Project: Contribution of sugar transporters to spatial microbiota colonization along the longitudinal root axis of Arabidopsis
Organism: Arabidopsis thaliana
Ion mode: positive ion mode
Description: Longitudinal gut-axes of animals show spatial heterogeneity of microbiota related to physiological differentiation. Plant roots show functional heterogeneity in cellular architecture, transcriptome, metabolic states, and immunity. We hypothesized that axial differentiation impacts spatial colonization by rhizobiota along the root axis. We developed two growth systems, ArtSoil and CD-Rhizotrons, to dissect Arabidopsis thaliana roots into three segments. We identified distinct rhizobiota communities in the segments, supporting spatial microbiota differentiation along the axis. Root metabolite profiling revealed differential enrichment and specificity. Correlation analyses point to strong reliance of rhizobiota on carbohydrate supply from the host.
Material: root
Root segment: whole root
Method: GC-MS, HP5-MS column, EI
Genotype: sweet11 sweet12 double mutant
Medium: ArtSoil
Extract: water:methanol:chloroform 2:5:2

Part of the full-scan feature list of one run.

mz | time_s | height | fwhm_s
206.1 | 1402 | 1.5e3 | 4
361.1 | 1404 | 2.4e3 | 8
204.1 | 1404 | 5.8e3 | 9
431.0 | 1404 | 1.4e3 | 11
239.1 | 1404 | 2.3e3 | 5
230.0 | 1404 | 1.3e3 | 4
318.1 | 1405 | 1.5e3 | 7
81.1 | 1411 | 5.3e3 | 4
158.0 | 1411 | 1.7e3 | 3
72.0 | 1411 | 1.3e3 | 37
83.1 | 1411 | 1.1e4 | 2
159.1 | 1411 | 3.8e3 | 2
213.1 | 1411 | 2.5e3 | 2
94.0 | 1411 | 1.2e3 | 4
129.0 | 1411 | 8.9e3 | 3
255.1 | 1411 | 7.6e3 | 3
394.4 | 1411 | 4.9e3 | 2
484.4 | 1411 | 4.3e3 | 2
145.1 | 1411 | 4.2e3 | 2
93.0 | 1411 | 3.1e3 | 3
139.1 | 1411 | 2.5e3 | 3
379.3 | 1411 | 2.5e3 | 2
123.0 | 1411 | 2.3e3 | 3
351.3 | 1411 | 2.1e3 | 2
146.0 | 1411 | 1.9e3 | 2
84.0 | 1411 | 1.6e3 | 4
354.3 | 1411 | 1.5e3 | 2
199.0 | 1411 | 1.3e3 | 2
107.1 | 1411 | 3.5e3 | 3
161.0 | 1411 | 2.8e3 | 4
157.0 | 1411 | 2.4e3 | 3
143.0 | 1411 | 2.2e3 | 3
120.0 | 1411 | 2.0e3 | 2
173.0 | 1411 | 1.8e3 | 3
201.0 | 1411 | 1.3e3 | 2
241.0 | 1411 | 1.3e3 | 3
121.0 | 1412 | 2.8e3 | 3
215.1 | 1412 | 1.8e3 | 2
171.0 | 1412 | 1.2e3 | 3
169.0 | 1415 | 1.9e3 | 10
315.0 | 1416 | 3.2e3 | 8
204.1 | 1416 | 6.8e3 | 8
299.0 | 1416 | 2.1e3 | 9
243.0 | 1416 | 1.6e3 | 8
271.0 | 1416 | 1.6e3 | 9
285.0 | 1417 | 1.7e3 | 6
361.1 | 1420 | 2.4e3 | 8
393.1 | 1420 | 2.7e3 | 2
321.0 | 1421 | 1.8e3 | 2
450.2 | 1421 | 1.5e3 | 2
232.0 | 1421 | 1.4e3 | 3
394.1 | 1421 | 1.4e3 | 3
205.0 | 1422 | 4.4e3 | 5
325.9 | 1422 | 1.6e3 | 3
401.0 | 1422 | 6.5e3 | 2
399.0 | 1422 | 2.9e3 | 2
403.0 | 1422 | 2.6e3 | 4
145.0 | 1422 | 2.5e3 | 3
266.0 | 1422 | 2.2e3 | 3
353.1 | 1422 | 2.0e3 | 2
400.0 | 1422 | 1.5e3 | 2
535.0 | 1422 | 1.3e3 | 2
267.0 | 1422 | 1.0e4 | 3
505.1 | 1422 | 5.7e3 | 3
280.1 | 1422 | 2.4e3 | 2
475.0 | 1422 | 2.2e3 | 2
359.0 | 1422 | 1.9e3 | 2
460.9 | 1422 | 1.6e3 | 3
413.0 | 1422 | 1.5e3 | 3
340.0 | 1422 | 1.5e3 | 2
415.1 | 1422 | 6.7e3 | 3
265.0 | 1422 | 5.0e3 | 4
325.0 | 1422 | 4.3e3 | 3
279.0 | 1422 | 3.7e3 | 2
339.0 | 1422 | 3.1e3 | 3
577.2 | 1422 | 1.6e3 | 2
402.0 | 1423 | 2.5e3 | 2
417.0 | 1423 | 2.3e3 | 2
489.1 | 1423 | 1.9e3 | 3
298.0 | 1423 | 1.4e3 | 3
80.0 | 1435 | 2.3e3 | 4
118.0 | 1435 | 2.8e3 | 3
82.0 | 1435 | 2.5e3 | 3
142.0 | 1435 | 1.9e3 | 3
98.0 | 1435 | 1.7e3 | 6
124.1 | 1435 | 1.4e3 | 3
182.0 | 1435 | 1.4e3 | 3
168.0 | 1435 | 1.3e3 | 2
85.1 | 1435 | 9.7e3 | 2
143.1 | 1435 | 9.4e3 | 2
97.1 | 1435 | 8.9e3 | 3
177.1 | 1435 | 7.2e3 | 3
111.1 | 1435 | 7.2e3 | 3
123.1 | 1435 | 6.9e3 | 2
117.0 | 1435 | 6.9e3 | 3
329.2 | 1435 | 5.9e3 | 3
189.1 | 1435 | 5.0e3 | 2
137.1 | 1435 | 4.8e3 | 2
125.1 | 1435 | 4.6e3 | 2
106.0 | 1435 | 4.3e3 | 3
